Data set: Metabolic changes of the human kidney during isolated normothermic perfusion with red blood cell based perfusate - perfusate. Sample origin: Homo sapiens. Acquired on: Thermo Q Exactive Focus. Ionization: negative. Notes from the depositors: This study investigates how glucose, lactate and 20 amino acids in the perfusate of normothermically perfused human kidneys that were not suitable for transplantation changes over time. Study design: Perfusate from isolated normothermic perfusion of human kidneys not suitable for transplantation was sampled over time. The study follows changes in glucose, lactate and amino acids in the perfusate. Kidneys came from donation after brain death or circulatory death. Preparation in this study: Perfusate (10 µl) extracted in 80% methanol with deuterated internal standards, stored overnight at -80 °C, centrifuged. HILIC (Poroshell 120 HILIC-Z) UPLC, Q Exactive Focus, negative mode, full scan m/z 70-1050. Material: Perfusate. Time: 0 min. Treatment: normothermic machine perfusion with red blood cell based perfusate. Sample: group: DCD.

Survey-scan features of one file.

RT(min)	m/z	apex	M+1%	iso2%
12.41	340.859	7.5e4	-	-
12.41	314.889	6.4e4	-	-
12.41	354.891	5.7e4	-	-
12.41	264.934	5.1e4	-	-
12.41	244.905	5.0e4	-	-
12.42	240.992	1.5e5	-	-
12.42	424.853	1.2e5	-	-
12.42	418.974	7.0e4	-	-
12.42	162.939	6.4e4	-	-
12.42	265.148	4.7e4	-	-
12.42	325.184	3.4e4	-	-
12.42	119.061	3.1e4	-	-
12.43	318.876	1.6e5	-	-
12.43	356.890	1.2e5	-	-
12.43	548.061	4.1e4	-	-
12.43	239.997	1.3e5	-	-
12.43	87.045	7.9e4	-	-
12.43	404.003	7.4e4	-	-
12.43	263.958	5.0e4	-	-
12.43	392.043	4.6e4	-	-
12.43	184.994	4.1e4	-	-
12.44	286.916	1.2e5	-	-
12.44	536.824	8.5e4	-	-
12.44	232.915	6.5e4	-	-
12.44	378.916	6.2e4	-	-
12.44	281.248	6.0e4	-	-
12.44	460.921	4.5e4	-	-
12.44	404.979	4.0e4	-	-
12.44	480.904	2.3e5	-	-
12.44	426.961	1.7e5	-	-
12.44	279.990	8.4e4	-	-
12.44	241.217	5.4e4	-	-
12.44	311.086	5.4e4	-	-
12.44	368.920	5.3e4	-	-
12.44	177.983	4.0e4	-	-
12.45	178.972	2.2e5	-	-
12.45	82.003	1.3e5	-	-
12.45	384.950	1.0e5	-	-
12.45	496.877	6.7e4	-	-
12.45	485.026	5.8e4	-	-
12.45	435.845	5.2e4	-	-
12.45	245.015	5.2e4	-	-
12.45	140.981	1.2e5	-	-
12.45	264.953	5.2e4	-	-
12.45	306.981	4.1e4	-	-
12.45	280.968	3.8e4	-	-
12.46	92.034	1.6e5	-	-
12.46	644.908	8.4e4	-	-
12.46	390.063	6.7e4	-	-
12.47	82.003	1.4e5	-	-
12.47	400.880	8.7e4	-	-
12.47	130.087	7.0e4	-	-
12.47	278.817	5.0e4	-	-
12.47	254.897	4.8e4	-	-
12.47	119.070	4.8e4	-	-
12.47	154.062	1.3e5	-	-
12.47	123.025	8.5e4	-	-
12.47	364.902	3.9e4	-	-
12.48	540.924	1.9e5	-	-
12.48	596.845	1.3e5	-	-
12.48	524.995	7.2e4	-	-
12.48	280.985	6.8e4	-	-
12.48	254.371	6.7e4	-	-
12.48	336.890	5.5e4	-	-
12.48	466.953	5.5e4	-	-
12.49	362.924	2.6e5	-	-
12.49	562.906	1.4e5	-	-
12.49	302.947	1.4e5	-	-
12.49	508.964	1.1e5	-	-
12.49	342.895	9.5e4	-	-
12.49	356.918	8.7e4	-	-
12.49	472.067	8.4e4	-	-
12.49	618.827	6.8e4	-	-
12.49	340.989	6.5e4	-	-
12.49	237.035	6.0e4	-	-
12.49	460.903	5.8e4	-	-
12.49	567.005	5.6e4	-	-
12.49	140.980	1.4e5	-	-
12.49	420.882	1.0e5	-	-
12.49	193.911	6.7e4	-	-
12.49	311.086	5.9e4	-	-
12.49	281.248	5.7e4	-	-
12.49	444.927	5.3e4	-	-
12.49	134.865	5.2e4	-	-
12.50	258.964	1.6e5	-	-
12.50	159.077	1.2e5	-	-
12.50	286.908	8.2e4	-	-
12.50	199.170	7.1e4	-	-
12.50	143.071	5.1e4	-	-
12.50	614.811	1.9e5	-	-
12.50	442.992	1.9e5	-	-
12.50	232.965	1.6e5	-	-
12.50	141.054	1.2e5	-	-
12.50	499.873	6.6e4	-	-
12.50	226.028	4.3e4	-	-
12.50	584.887	4.2e4	-	-
12.51	115.076	8.0e4	-	-
12.51	384.930	7.7e4	-	-
12.51	222.930	7.1e4	-	-
12.51	636.793	2.4e5	-	-
12.51	242.944	1.9e5	-	-
12.51	588.009	1.6e5	-	-
12.51	451.087	1.4e5	-	-
12.51	141.052	1.3e5	-	-
12.51	542.832	9.4e4	-	-
12.51	314.968	8.4e4	-	-
12.51	412.991	6.6e4	-	-
12.51	452.080	5.8e4	-	-
12.51	455.013	4.8e4	-	-
12.52	510.106	2.5e5	-	-
12.52	566.027	1.6e5	-	-
12.52	171.139	1.3e5	-	-
12.52	141.903	9.2e4	-	-
12.52	389.005	8.3e4	-	-
12.52	552.035	6.5e4	-	-
12.52	438.848	2.7e5	-	-
12.52	306.902	1.8e5	-	-
12.52	114.934	1.6e5	-	-
12.52	485.003	1.6e5	-	-
12.52	301.927	1.5e5	-	-
12.52	369.084	1.4e5	-	-
12.52	522.830	1.1e5	-	-
12.52	197.013	1.1e5	-	-
12.52	223.109	8.6e4	-	-
12.52	460.830	8.5e4	-	-
12.52	142.245	7.3e4	-	-
12.52	594.856	6.6e4	-	-
12.52	317.976	6.3e4	-	-
12.52	244.962	6.2e4	-	-
12.52	396.911	5.9e4	-	-
12.52	474.046	3.8e4	-	-
12.53	602.854	2.6e5	-	-
12.53	443.951	2.2e5	-	-
12.53	465.933	1.2e5	-	-
12.53	84.009	1.1e5	-	-
12.53	658.774	7.5e4	-	-
12.53	591.024	6.8e4	-	-
12.53	168.980	6.6e4	-	-
12.53	725.931	4.0e4	-	-
12.53	411.990	1.7e5	-	-
12.53	346.928	1.5e5	-	-
12.53	718.794	8.8e4	-	-
12.53	143.999	8.6e4	-	-
12.53	630.914	6.5e4	-	-
12.54	656.995	1.2e5	-	-
12.54	493.993	1.0e5	-	-
12.54	162.978	8.4e4	-	-
12.54	237.036	5.9e4	-	-
12.54	241.217	5.5e4	-	-
12.54	462.880	5.5e4	-	-
12.54	134.973	4.6e4	-	-
12.55	434.948	2.4e5	-	-
12.55	427.857	1.9e5	-	-
12.55	329.987	1.8e5	-	-
12.55	662.874	1.5e5	-	-
12.55	151.051	1.3e5	-	-
12.55	84.991	1.3e5	-	-
12.55	160.935	1.1e5	-	-
12.55	196.865	1.0e5	-	-
12.55	710.936	9.0e4	-	-
12.55	548.912	6.5e4	-	-
12.55	576.972	6.5e4	-	-
12.55	134.973	6.3e4	-	-
12.55	307.002	5.8e4	-	-
12.55	224.096	5.1e4	-	-
12.55	98.980	3.6e4	-	-
12.55	486.912	2.7e5	-	-
12.55	488.891	1.6e5	-	-
12.55	553.011	1.3e5	-	-
12.55	149.072	1.1e5	-	-
12.55	280.968	8.5e4	-	-
12.55	119.000	6.3e4	-	-
12.55	94.990	5.0e4	-	-
12.56	156.997	2.5e5	-	-
12.56	766.856	1.3e5	-	-
12.56	181.071	1.2e5	-	-
12.56	410.887	9.9e4	-	-
12.56	434.920	9.7e4	-	-
12.56	446.880	8.9e4	-	-
12.56	418.870	8.8e4	-	-
12.56	169.011	8.6e4	-	-
12.56	598.953	8.5e4	-	-
12.56	171.986	8.0e4	-	-
12.56	503.881	7.6e4	-	-
12.56	650.915	7.5e4	-	-
12.56	380.877	6.0e4	-	-
12.56	485.025	5.1e4	-	-
12.56	452.064	5.1e4	-	-
12.56	509.022	2.6e5	-	-
12.56	100.010	2.6e5	-	-
12.56	532.982	1.6e5	-	-
12.56	373.010	1.5e5	-	-
12.56	614.090	1.3e5	-	-
12.56	330.963	1.2e5	-	-
12.56	440.898	1.1e5	-	-
12.56	471.008	9.6e4	-	-
12.56	494.969	8.5e4	-	-
12.56	224.165	7.5e4	-	-
12.56	435.908	7.3e4	-	-
12.56	369.980	7.0e4	-	-
